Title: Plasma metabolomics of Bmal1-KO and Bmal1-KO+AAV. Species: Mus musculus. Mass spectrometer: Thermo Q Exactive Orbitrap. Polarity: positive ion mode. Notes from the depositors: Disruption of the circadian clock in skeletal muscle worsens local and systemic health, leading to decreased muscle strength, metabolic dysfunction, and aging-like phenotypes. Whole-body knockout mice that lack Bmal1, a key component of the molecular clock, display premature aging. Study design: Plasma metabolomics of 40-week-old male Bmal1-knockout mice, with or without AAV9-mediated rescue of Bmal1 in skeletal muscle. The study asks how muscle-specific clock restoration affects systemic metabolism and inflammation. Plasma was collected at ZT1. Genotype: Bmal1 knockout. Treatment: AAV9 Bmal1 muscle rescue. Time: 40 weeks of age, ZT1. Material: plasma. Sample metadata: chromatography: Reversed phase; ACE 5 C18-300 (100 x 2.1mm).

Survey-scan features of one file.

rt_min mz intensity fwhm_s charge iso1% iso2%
11.83 331.247 5.1e5 4 1 19 3
11.83 145.122 4.7e5 3 1 9 -
11.83 313.236 1.4e5 4 1 21 -
11.83 500.276 1.3e5 2 1 29 -
11.84 300.198 4.8e5 3 1 19 4
11.84 255.158 2.5e5 3 1 16 -
11.84 272.185 1.2e5 3 1 15 -
11.85 473.325 2.0e5 3 1 31 7
11.85 524.276 1.2e5 3 1 31 -
11.86 213.148 1.2e5 8 1 13 -
11.86 225.148 1.4e5 3 1 15 -
11.86 348.201 1.4e5 3 1 17 -
11.88 582.315 1.3e5 2 1 27 -
11.88 271.665 1.3e5 3 2 30 -
11.89 81.521 2.6e5 2 - - -
11.90 99.531 9.5e5 90 - - -
11.90 584.333 5.4e5 3 1 33 7
11.92 81.521 2.6e5 1 - - -
11.92 94.546 1.4e5 91 - - -
11.94 254.174 1.3e5 3 1 16 -
11.95 100.011 1.1e5 92 - - -
11.97 378.239 1.7e5 3 1 25 -
11.97 245.116 1.6e5 3 1 15 -
11.97 237.148 1.1e5 3 1 14 -
11.99 113.060 3.1e5 3 1 6 -
11.99 309.130 2.4e5 3 1 19 -
11.99 331.226 1.2e5 3 1 21 -
11.99 304.175 4.3e5 3 1 16 -
11.99 287.148 1.0e5 3 1 21 -
12.00 95.044 1.7e5 90 - - -
12.03 199.169 6.2e5 4 1 14 -
12.03 81.521 2.7e5 5 - - -
12.07 81.521 3.0e5 3 - - -
12.08 214.089 2.8e5 3 1 13 6
12.08 365.265 9.9e4 3 1 23 -
12.08 167.106 1.1e5 49 1 11 -
12.09 121.101 1.3e5 13 - - -
12.11 367.331 4.7e5 3 1 23 -
12.11 81.521 3.3e5 3 - - -
12.11 111.519 2.6e5 92 - - -
12.12 389.313 1.1e5 4 1 25 -
12.13 167.012 4.4e5 89 - - -
12.14 296.255 5.9e5 3 1 18 -
12.15 139.111 3.7e5 159 1 12 -
12.15 229.179 2.6e5 3 1 14 -
12.15 112.018 2.6e5 277 - - -
12.15 241.179 1.7e5 4 1 12 -
12.15 211.132 1.1e5 5 1 16 -
12.16 259.190 3.9e5 3 1 14 -
12.17 169.158 5.8e5 4 1 13 -
12.17 81.521 3.0e5 6 - - -
12.17 172.169 1.2e5 3 1 14 -
12.19 380.253 1.3e5 3 1 24 -
12.21 253.143 1.3e5 3 1 15 -
12.23 526.292 1.1e5 5 1 34 -
12.27 290.268 4.9e5 3 1 18 -
12.27 209.189 1.2e5 5 1 16 -
12.27 229.179 1.1e5 3 - - -
12.27 277.179 1.9e5 3 1 18 -
12.28 181.085 2.2e5 3 1 10 -
12.28 219.137 2.0e5 3 1 16 -
12.29 167.143 1.8e5 6 1 13 -
12.30 81.521 2.9e5 4 - - -
12.33 311.184 5.3e5 3 1 19 -
12.34 293.208 1.8e5 3 1 18 -
12.34 123.117 1.8e5 4 1 10 -
12.34 253.215 1.3e5 3 1 17 -
12.35 227.200 1.5e5 3 1 16 -
12.35 281.137 1.0e5 3 1 17 -
12.35 302.214 1.9e5 3 1 20 -
12.37 209.153 2.1e5 5 1 16 -
12.37 135.117 1.4e5 4 1 9 -
12.38 153.127 8.7e5 4 1 11 -
12.41 315.252 3.6e5 3 1 18 -
12.41 297.242 3.3e5 3 1 20 -
12.41 279.231 3.0e5 3 1 19 -
12.41 337.234 2.2e5 3 1 22 -
12.43 81.521 2.5e5 2 - - -
12.45 81.521 2.3e5 2 - - -
12.47 492.307 1.2e5 3 1 30 -
12.48 337.272 2.9e5 3 1 22 -
12.48 597.302 1.4e5 3 1 31 -
12.49 272.257 2.5e5 3 1 19 -
12.49 81.521 2.3e5 2 - - -
12.51 81.521 2.9e5 3 - - -
12.52 361.272 6.3e5 3 1 26 4
12.52 621.302 3.5e5 3 1 29 8
12.52 603.291 1.7e5 3 1 34 10
12.52 181.158 1.3e5 4 1 13 -
12.52 327.007 6.7e5 3 1 11 94
12.52 331.001 2.0e5 3 1 11 13
12.52 643.284 1.3e5 3 1 29 -
12.53 250.999 1.1e5 4 - - -
12.53 129.127 2.6e5 4 1 9 -
12.55 468.307 2.6e5 3 1 28 7
12.55 357.278 1.1e5 3 - - -
12.56 380.255 7.5e5 3 1 19 3
12.57 476.276 2.4e5 3 1 26 -
12.58 231.231 1.4e5 3 1 16 -
12.58 177.054 7.6e5 3 1 10 -
12.58 223.096 3.8e5 3 1 13 -
12.58 149.023 3.2e5 4 1 9 -
12.58 245.078 2.0e5 3 1 13 -
12.59 81.521 2.7e5 1 - - -
12.59 354.284 8.5e5 3 1 18 2
12.61 81.521 2.6e5 1 - - -
12.61 500.276 1.1e5 3 1 24 -
12.62 273.205 1.7e5 3 1 14 -
12.63 579.291 3.4e5 3 1 28 7
12.63 81.521 2.7e5 2 - - -
12.63 597.302 1.9e5 3 1 35 9
12.65 288.252 1.6e5 3 1 17 -
12.65 310.234 1.2e5 3 1 21 -
12.66 603.291 8.4e5 3 1 33 7
12.66 621.302 3.9e5 3 1 33 8
12.66 643.283 1.8e5 3 1 33 -
12.69 407.300 3.1e5 3 1 28 -
12.69 81.521 2.6e5 2 - - -
12.69 228.119 1.9e5 2 2 24 -
12.69 751.510 1.3e5 2 1 51 -
12.70 111.020 6.5e5 144 - - -
12.70 768.536 4.9e5 2 1 44 12
12.70 414.214 2.3e5 3 1 24 9
12.70 84.064 1.7e5 6 - - -
12.70 243.195 1.7e5 3 - - -
12.70 211.169 1.3e5 7 - - -
12.70 111.541 1.1e5 9 - - -
12.70 542.323 4.3e5 3 1 30 -
12.70 156.042 3.8e5 77 1 6 -
12.71 81.521 2.5e5 1 - - -
12.71 476.276 8.4e5 3 1 26 -
12.71 213.184 3.7e5 4 - - -
12.71 247.166 1.1e5 98 - - -
12.71 182.985 1.0e5 93 - - -
12.72 526.291 2.0e5 5 1 35 -
12.72 490.289 3.0e5 3 1 26 -
12.73 193.122 1.3e5 4 1 11 -
12.74 209.153 2.0e5 4 1 14 -
12.74 500.276 2.2e5 3 1 27 -
12.75 111.117 2.7e5 5 1 10 -
12.75 502.291 1.4e5 4 1 30 -
12.76 235.132 9.7e5 5 1 14 -
12.77 257.114 1.7e5 4 1 17 -
12.77 81.521 2.7e5 4 - - -
12.80 256.263 1.9e5 4 1 18 -
12.80 516.305 1.5e5 4 1 26 -
12.81 278.638 1.9e5 3 2 24 -
12.81 540.305 6.2e5 3 1 27 -
12.82 81.521 2.5e5 3 - - -
12.82 564.305 3.3e5 3 1 35 7
12.85 452.276 2.3e5 3 1 24 -
12.85 195.137 1.4e5 3 1 12 -
12.86 512.334 5.7e5 3 1 25 6
12.86 571.086 1.5e5 3 1 38 -
12.86 506.323 1.0e5 3 1 31 -
12.87 81.521 2.5e5 2 - - -
12.87 122.547 3.8e5 39 - - -
12.88 526.291 2.0e5 3 1 29 -
12.89 502.292 1.0e5 4 1 26 -
12.90 546.282 2.0e5 3 1 27 -
12.91 415.210 3.6e5 3 1 27 5
12.91 432.237 2.8e5 3 1 25 -
12.91 437.192 2.8e5 3 1 28 -
12.91 453.166 2.0e5 3 1 25 10
12.91 214.252 2.3e5 5 1 17 -
12.91 125.071 1.2e5 90 - - -
12.93 213.184 3.5e5 6 1 15 -
12.94 197.153 4.9e5 4 1 13 -
12.96 532.279 2.1e5 6 1 27 11
12.96 266.638 3.7e5 4 2 33 -
12.97 566.323 3.4e5 3 1 36 -
12.99 183.174 3.2e5 4 1 13 -
13.01 227.200 3.1e5 3 1 12 -
13.01 258.623 1.8e5 3 2 23 -
13.02 500.274 2.5e5 3 1 23 -
13.02 337.272 1.1e5 3 - - -
13.02 101.071 1.6e5 97 - - -
13.02 338.290 1.5e5 3 1 21 -
13.02 321.262 9.9e4 3 1 24 -
13.03 524.274 2.2e5 3 - - -
13.03 227.163 1.2e5 5 1 14 -
13.04 227.127 8.0e5 3 1 13 -
13.04 249.109 3.1e5 3 1 15 -
13.04 270.623 1.9e5 3 2 26 -
13.04 251.163 1.2e5 3 1 16 -
13.04 244.154 1.1e5 3 - - -
13.05 282.623 2.2e5 3 2 28 -
13.05 482.323 1.7e5 3 1 27 -
13.05 548.273 2.6e5 3 1 32 6
13.05 277.236 2.1e5 3 1 19 -
13.05 294.263 1.9e5 3 1 18 -
13.08 81.521 2.4e5 3 - - -
13.08 98.512 3.6e5 92 - - -
13.09 287.221 1.4e5 3 1 16 -
13.10 299.257 1.6e5 3 1 19 -
13.10 166.098 1.1e5 3 - - -
13.11 255.193 1.2e5 3 - - -
13.11 233.210 2.4e5 2 1 15 -
13.11 610.306 1.1e5 1 1 36 -
13.12 185.153 7.0e5 5 1 11 -
13.12 167.143 3.5e5 4 1 13 -
13.12 558.294 2.9e5 2 1 29 15
13.13 280.148 4.6e5 3 2 21 -
13.13 539.311 1.5e5 2 2 72 -
13.14 271.657 4.5e5 4 2 51 -
13.14 502.328 1.4e5 1 - - -
13.14 287.632 3.0e5 3 2 32 -
13.14 184.063 1.6e5 4 - - -
13.14 288.633 1.4e5 3 - - -
13.14 291.646 5.2e5 4 2 31 -
13.14 283.657 1.7e5 3 2 40 -
13.15 184.073 9.2e5 4 1 6 -
13.15 125.000 1.2e5 3 - - -
13.15 295.657 1.0e5 3 2 38 -
13.16 303.646 2.9e5 4 2 34 -
13.16 997.623 2.9e5 3 1 53 19
13.17 955.577 1.1e5 2 1 55 -
13.17 282.622 3.3e5 3 2 29 -
13.17 271.124 1.2e5 2 - - -
13.17 258.623 3.4e5 3 2 27 -
13.17 548.273 2.4e5 3 1 35 -
13.18 500.273 3.2e5 3 1 31 -
13.18 81.521 1.9e5 2 - - -
13.18 979.577 1.8e5 2 1 58 18
13.18 170.055 1.5e5 3 - - -
13.18 270.623 3.6e5 3 - - -
13.18 259.190 3.4e5 3 1 13 -
13.18 524.274 3.0e5 3 1 31 -
13.18 84.064 2.1e5 4 - - -
13.20 806.567 1.6e5 20 1 56 -
13.21 81.521 2.0e5 3 - - -
13.21 119.090 1.4e5 5 - - -
13.21 780.549 1.0e5 4 1 49 -
13.22 140.068 5.7e5 2 1 6 -
13.22 98.512 3.4e5 6 - - -
13.22 82.538 2.8e5 5 - - -
13.22 257.210 1.1e5 3 - - -
13.24 179.106 2.1e5 3 1 10 -
13.24 606.294 2.1e5 2 1 32 14
13.24 209.153 1.9e5 3 1 11 -
13.25 295.657 2.8e5 2 2 44 -
13.25 312.632 1.1e5 2 - - -
13.25 311.632 2.1e5 2 2 28 -
13.25 528.307 2.1e5 3 1 28 -
13.25 81.521 1.6e5 4 - - -
13.26 575.312 1.1e5 1 2 73 -
13.26 300.633 1.0e5 2 - - -
13.26 283.657 2.7e5 3 - - -
13.26 299.632 2.1e5 3 2 42 -
13.26 563.312 1.9e5 3 2 75 -
13.27 555.323 1.0e5 1 - - -
13.27 544.004 1.4e5 2 - - -
13.27 543.825 1.2e5 1 - - -
13.27 551.311 3.2e5 3 - - -
13.28 284.159 1.1e5 2 - - -
13.28 239.127 1.1e5 3 - - -
13.28 551.811 1.8e5 3 - - -
13.28 559.298 1.4e5 3 - - -
13.28 104.103 1.3e5 3 - - -
13.29 184.073 2.8e5 4 - - -
13.29 289.631 1.4e5 5 - - -
13.29 289.132 2.0e5 5 - - -
13.29 539.811 2.6e5 4 - - -
13.30 272.159 2.9e5 5 2 42 -
13.30 531.320 1.8e5 4 2 82 -
13.30 287.129 1.5e5 5 - - -
13.30 503.333 1.1e5 1 - - -
13.30 547.298 1.2e5 4 - - -
13.30 287.632 5.6e5 5 2 36 -
13.30 539.310 5.1e5 4 1 23 -
13.31 271.657 6.5e5 5 - - -
13.31 84.064 2.8e5 6 - - -
13.31 288.651 1.3e5 2 - - -
13.31 431.315 2.4e5 3 1 40 -
13.32 288.633 3.2e5 5 - - -
13.33 502.333 1.6e5 2 - - -
13.33 84.064 2.1e5 2 - - -
13.34 81.521 2.0e5 2 - - -
13.34 269.258 3.6e5 5 1 21 -
13.36 197.153 2.1e5 15 - - -
13.36 504.307 2.1e5 4 1 26 -
13.36 610.306 1.1e5 5 - - -
13.37 558.294 3.2e5 6 - - -
13.37 253.179 2.1e5 5 - - -
13.37 81.521 2.1e5 2 - - -
13.37 570.353 7.5e5 3 1 32 7
13.37 99.531 6.3e5 24 - - -
13.39 528.307 3.1e5 3 1 30 -
13.39 82.538 2.7e5 25 - - -
13.39 81.521 1.8e5 1 - - -
13.39 95.044 1.3e5 24 - - -
13.39 454.292 6.7e5 3 1 24 4
13.40 147.080 1.6e5 3 - - -
13.40 370.294 1.6e5 3 1 23 -
13.41 258.278 1.6e5 3 1 18 -
13.42 90.526 6.7e5 25 - - -
13.42 111.519 2.4e5 24 - - -
13.42 281.172 1.1e5 3 1 16 -
13.43 259.190 4.6e5 3 1 15 -
13.43 129.055 3.3e5 3 - - -
13.43 147.065 2.9e5 3 1 7 -
13.43 102.536 1.7e5 21 - - -
13.43 111.044 1.4e5 3 - - -
13.43 193.122 1.1e5 3 - - -
13.44 508.339 7.6e5 5 1 28 6
13.44 267.171 4.1e5 3 1 14 5
13.44 530.320 1.3e5 5 - - -
13.44 211.109 1.3e5 3 - - -
13.45 171.992 1.0e5 24 - - -
13.45 151.035 1.5e5 22 1 11 15
13.46 269.258 4.4e5 4 1 19 -
13.46 167.012 2.9e5 13 1 6 -
13.46 125.986 1.6e5 23 - - -
13.47 140.068 8.6e5 9 1 5 -
13.47 94.045 8.4e5 25 - - -
13.47 122.547 3.8e5 13 - - -
13.47 156.042 1.6e5 8 - - -
13.47 88.076 1.1e5 23 - - -
13.47 94.546 1.0e5 23 - - -
13.48 506.359 1.5e5 4 1 30 -
13.50 592.336 3.6e5 3 1 37 8
13.50 99.512 1.1e5 24 - - -
13.50 528.307 2.8e5 3 1 29 -
13.51 504.307 4.5e5 4 1 28 6
13.51 125.071 1.3e5 22 - - -
13.52 101.071 1.8e5 24 - - -
13.52 81.521 1.8e5 4 - - -
13.52 200.200 1.5e5 4 1 16 -
13.53 227.200 2.4e5 17 - - -
13.54 109.522 1.2e5 23 - - -
13.54 89.507 1.0e5 1 - - -
13.55 149.059 2.7e5 3 1 8 -
13.55 288.661 1.5e5 4 - - -
13.55 151.111 1.2e5 24 - - -
13.55 123.080 1.0e5 23 - - -
13.56 991.670 5.6e5 3 1 54 17
13.56 184.073 5.5e5 4 1 5 -
13.56 288.159 5.0e5 4 - - -
13.56 267.646 3.0e5 4 2 32 -
13.56 280.171 2.5e5 4 2 50 -
13.56 296.145 2.0e5 3 2 29 -
13.56 515.311 1.2e5 3 2 39 -
13.56 765.984 1.0e5 3 2 75 -
13.56 586.308 1.3e5 6 - - -
13.57 534.294 2.8e5 5 1 30 -
13.58 949.624 1.6e5 2 1 47 24
13.58 476.274 2.5e5 3 1 22 -
13.58 494.324 1.2e5 1 - - -
13.59 301.215 2.3e5 3 1 21 -
13.59 267.136 1.0e5 3 - - -
13.60 480.307 8.8e5 3 1 27 6
13.60 81.521 2.0e5 7 - - -
13.62 570.353 8.8e5 3 1 33 7
13.62 528.307 5.9e5 3 1 28 -
13.62 247.226 1.4e5 3 1 17 -
13.62 592.335 1.4e5 3 1 32 -
13.62 247.166 1.1e5 25 - - -
13.63 284.665 1.1e5 5 2 48 -
13.63 292.654 3.4e5 5 2 31 -
13.64 211.169 2.5e5 4 1 13 -
13.64 167.143 1.3e5 7 - - -
13.64 131.533 1.1e5 3 - - -
13.64 584.309 1.9e5 5 1 32 -
13.65 300.289 1.6e5 3 1 22 -
13.65 300.640 1.0e5 5 - - -
13.65 279.231 7.9e5 3 1 20 -
13.65 352.305 1.3e5 3 1 19 -
13.65 417.335 1.1e5 3 1 36 -
13.66 111.020 6.9e5 24 - - -
13.66 182.985 1.3e5 22 - - -
13.67 780.549 1.6e5 8 - - -
13.67 140.068 6.0e5 6 - - -
13.67 279.158 3.2e5 3 1 18 -
13.68 149.023 4.5e5 3 1 8 -
13.68 167.033 2.4e5 3 1 12 -
13.69 81.521 1.6e5 2 - - -
13.69 112.018 2.8e5 23 - - -
13.69 337.103 1.0e5 2 1 20 -
13.69 110.522 9.9e4 22 - - -
13.70 149.059 1.8e5 3 - - -
13.70 197.189 1.6e5 4 1 20 -
13.72 276.651 5.3e5 5 - - -
13.72 530.319 1.2e5 2 - - -
13.73 515.310 5.8e5 4 - - -
13.73 534.350 1.5e5 2 - - -
13.73 522.796 1.1e5 4 - - -
13.73 316.659 1.0e5 1 - - -
13.73 288.159 7.6e5 6 1 5 -
13.73 524.298 1.7e5 4 2 76 -
13.73 572.363 1.4e5 4 - - -
13.73 300.683 1.3e5 6 1 34 -
13.73 297.646 1.5e5 4 2 57 -
13.74 296.145 7.5e5 6 2 31 -
13.74 500.348 2.3e5 4 - - -
13.74 289.176 5.2e5 5 - - -
13.74 288.661 2.9e5 6 - - -
13.74 280.171 1.9e5 5 - - -
13.74 534.353 1.1e5 4 - - -
13.74 399.249 7.6e5 3 1 19 -
13.74 478.332 3.7e5 3 - - -
